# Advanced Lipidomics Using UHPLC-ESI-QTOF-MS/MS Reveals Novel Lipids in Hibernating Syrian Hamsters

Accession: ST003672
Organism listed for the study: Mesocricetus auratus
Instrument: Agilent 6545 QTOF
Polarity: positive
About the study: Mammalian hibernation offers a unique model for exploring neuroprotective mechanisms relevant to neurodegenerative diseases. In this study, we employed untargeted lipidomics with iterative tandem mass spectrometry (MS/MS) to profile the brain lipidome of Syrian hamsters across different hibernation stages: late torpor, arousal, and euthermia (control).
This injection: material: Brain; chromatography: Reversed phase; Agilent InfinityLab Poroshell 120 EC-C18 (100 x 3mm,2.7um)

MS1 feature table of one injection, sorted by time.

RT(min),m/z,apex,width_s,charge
2.52,433.330,1.0e3,8,-
2.52,591.403,8.5e2,5,-
2.52,282.279,8.5e2,5,-
2.52,650.365,7.0e2,6,-
2.52,399.357,6.1e2,6,-
2.52,469.373,5.3e2,5,-
2.52,640.401,4.2e2,6,-
2.54,300.289,1.5e3,8,-
2.54,451.281,1.1e3,5,-
2.54,411.320,9.4e2,18,1
2.54,496.420,8.7e2,37,-
2.54,396.310,8.6e2,6,-
2.54,342.337,8.3e2,8,-
2.54,388.317,6.8e2,17,-
2.54,533.349,6.3e2,3,-
2.54,473.263,6.1e2,6,-
2.54,558.422,4.7e2,38,-
2.56,656.376,1.8e3,6,-
2.56,638.366,1.0e3,9,-
2.56,664.418,8.9e2,7,-
2.56,684.454,5.2e2,6,-
2.56,419.274,4.9e2,13,-
2.56,648.384,4.7e2,17,-
2.56,678.359,3.9e2,6,-
2.56,477.357,3.8e2,10,-
2.59,670.390,1.5e3,6,-
2.59,336.325,1.4e3,4,-
2.59,652.379,1.1e3,13,-
2.59,652.425,9.6e2,7,-
2.59,609.391,7.6e2,24,-
2.59,654.361,5.6e2,7,-
2.59,720.445,4.3e2,7,-
2.59,572.449,4.3e2,34,-
2.59,151.096,4.1e2,38,-
2.61,520.305,1.7e3,6,-
2.61,578.356,1.3e3,6,-
2.61,682.358,7.9e2,10,-
2.61,378.312,5.5e2,14,-
2.61,720.477,5.1e2,7,-
2.61,157.170,4.0e2,33,-
2.64,646.369,1.2e3,6,-
2.64,490.350,1.1e3,8,-
2.64,716.447,6.3e2,10,1
2.64,639.369,4.2e2,13,-
2.64,444.311,4.1e2,16,-
2.64,543.408,3.7e2,8,-
2.64,228.195,3.7e2,7,-
2.66,552.329,1.7e3,7,1
2.66,608.391,1.6e3,17,-
2.66,680.450,1.0e3,7,-
2.66,690.434,6.1e2,10,-
2.66,467.298,5.6e2,8,-
2.66,503.370,5.1e2,10,-
2.66,462.343,4.7e2,7,-
2.66,101.107,4.5e2,18,-
2.68,297.253,8.7e2,6,-
2.68,665.420,4.2e2,24,-
2.68,383.329,4.0e2,16,-
2.71,606.377,1.5e3,10,-
2.71,443.305,1.4e3,25,-
2.71,339.290,1.3e3,7,-
2.71,623.407,1.1e3,21,-
2.71,368.352,1.1e3,7,-
2.71,498.256,1.0e3,4,-
2.71,678.434,1.0e3,8,1
2.71,302.305,9.8e2,7,-
2.71,696.408,4.6e2,7,-
2.73,620.393,1.4e3,8,1
2.73,341.263,8.6e2,116,-
2.73,494.324,7.1e2,8,-
2.75,311.258,7.5e2,13,-
2.75,652.415,6.4e2,7,-
2.75,454.347,6.3e2,118,-
2.75,678.397,4.6e2,11,-
2.75,790.557,3.9e2,10,-
2.78,369.311,7.2e2,8,-
2.78,804.537,3.7e2,37,-
2.80,529.386,6.4e2,8,-
2.80,488.357,5.9e2,7,-
2.80,924.014,5.0e2,214,-
2.80,157.169,4.4e2,32,-
2.80,493.313,3.9e2,8,-
2.82,666.433,1.6e3,6,1
2.82,704.451,4.8e2,12,-
2.82,377.330,4.0e2,18,-
2.85,483.379,1.7e3,23,-
2.85,632.315,1.4e3,6,-
2.85,409.321,1.4e3,30,1
2.85,423.337,1.2e3,56,-
2.85,325.284,7.8e2,6,-
2.85,592.323,5.6e2,7,-
2.85,648.349,5.1e2,6,-
2.85,383.334,4.6e2,12,-
2.85,578.348,4.4e2,11,-
2.87,692.449,7.4e2,13,1
2.87,566.346,7.2e2,8,-
2.87,624.350,6.1e2,7,-
2.87,730.392,5.8e2,11,-
2.89,323.269,1.8e3,7,-
2.89,403.233,7.0e2,96,-
2.89,622.371,6.5e2,17,-
2.89,443.346,5.0e2,80,-
2.89,333.334,4.1e2,30,-
2.92,548.295,1.4e3,6,-
2.92,484.381,1.4e3,9,-
2.92,570.278,7.5e2,6,-
2.92,673.419,6.9e2,6,-
2.94,391.349,4.8e2,42,-
2.95,680.449,1.8e3,5,1
2.95,604.360,1.4e3,6,1
2.95,282.279,1.1e3,6,-
2.95,447.310,4.4e2,17,-
2.98,624.386,1.4e3,9,1
2.98,431.349,7.4e2,6,-
2.98,485.387,5.3e2,13,-
2.98,287.207,4.6e2,83,-
2.98,536.333,3.8e2,5,-
3.00,415.320,1.5e3,8,-
3.00,403.307,9.6e2,6,-
3.00,471.290,9.4e2,8,-
3.00,652.444,5.8e2,21,-
3.00,722.500,4.4e2,6,-
3.00,419.277,4.0e2,8,-
3.00,400.341,3.9e2,11,-
3.02,250.143,4.0e2,21,-
3.05,416.347,1.7e3,6,-
3.05,510.355,1.6e3,6,-
3.05,369.311,8.1e2,12,-
3.05,706.466,4.4e2,11,-
3.05,694.395,4.3e2,3,-
3.05,552.329,3.8e2,3,-
3.05,638.367,1.2e3,5,-
3.05,441.284,6.0e2,3,-
3.05,506.324,5.2e2,13,-
3.05,392.313,5.0e2,6,-
3.05,752.518,4.2e2,3,-
3.06,419.301,1.8e3,6,-
3.06,477.355,1.6e3,6,-
3.06,556.174,1.4e3,3,-
3.06,431.313,5.3e2,3,-
3.06,648.387,3.8e2,3,-
3.08,651.441,1.7e3,17,-
3.08,566.345,1.5e3,6,1
3.08,552.365,1.1e3,6,-
3.08,437.350,7.2e2,37,-
3.08,513.421,6.2e2,122,-
3.08,708.485,5.5e2,20,-
3.08,864.555,4.9e2,46,-
3.08,412.389,4.2e2,6,-
3.08,886.541,3.9e2,42,-
3.10,580.362,1.8e3,6,-
3.10,664.453,1.3e3,18,1
3.10,461.286,1.1e3,92,1
3.10,618.377,8.5e2,8,-
3.10,680.414,6.4e2,19,-
3.10,698.366,5.2e2,6,-
3.10,825.568,3.7e2,6,-
3.13,694.429,1.3e3,4,-
3.13,595.373,1.3e3,7,-
3.13,511.397,6.5e2,157,-
3.13,662.435,4.9e2,12,-
3.13,439.340,4.9e2,8,-
3.17,286.274,1.3e3,3,-
3.17,308.294,9.0e2,7,-
3.17,878.537,7.2e2,35,1
3.17,572.451,5.1e2,42,-
3.17,666.467,4.9e2,8,-
3.17,405.367,4.5e2,10,-
3.17,818.522,3.8e2,6,-
3.18,269.259,1.0e3,4,-
3.18,313.284,8.7e2,4,-
3.18,765.419,8.2e2,3,-
3.18,380.336,6.3e2,40,-
3.19,358.343,1.4e3,4,-
3.19,676.453,7.7e2,13,1
3.19,401.344,7.1e2,21,-
3.19,399.357,4.1e2,49,-
3.21,475.280,1.6e3,4,-
3.21,464.314,1.4e3,7,-
3.21,652.382,9.2e2,10,1
3.21,396.347,8.1e2,4,-
3.21,638.400,6.5e2,4,-
3.21,506.388,4.4e2,33,-
3.22,652.417,1.1e3,5,-
3.22,341.303,7.5e2,15,-
3.22,690.399,5.8e2,9,-
3.22,360.362,5.6e2,65,-
3.22,413.338,5.5e2,28,-
3.25,860.528,8.8e2,11,-
3.25,584.473,8.2e2,116,-
3.25,559.397,5.0e2,8,-
3.25,686.437,4.7e2,13,-
3.25,826.518,4.5e2,37,-
3.25,622.378,4.2e2,6,-
3.25,473.324,4.1e2,13,-
3.27,366.311,1.4e3,7,1
3.27,409.321,1.2e3,34,1
3.27,559.431,8.6e2,9,-
3.27,624.405,3.7e2,6,-
3.29,678.470,1.3e3,23,-
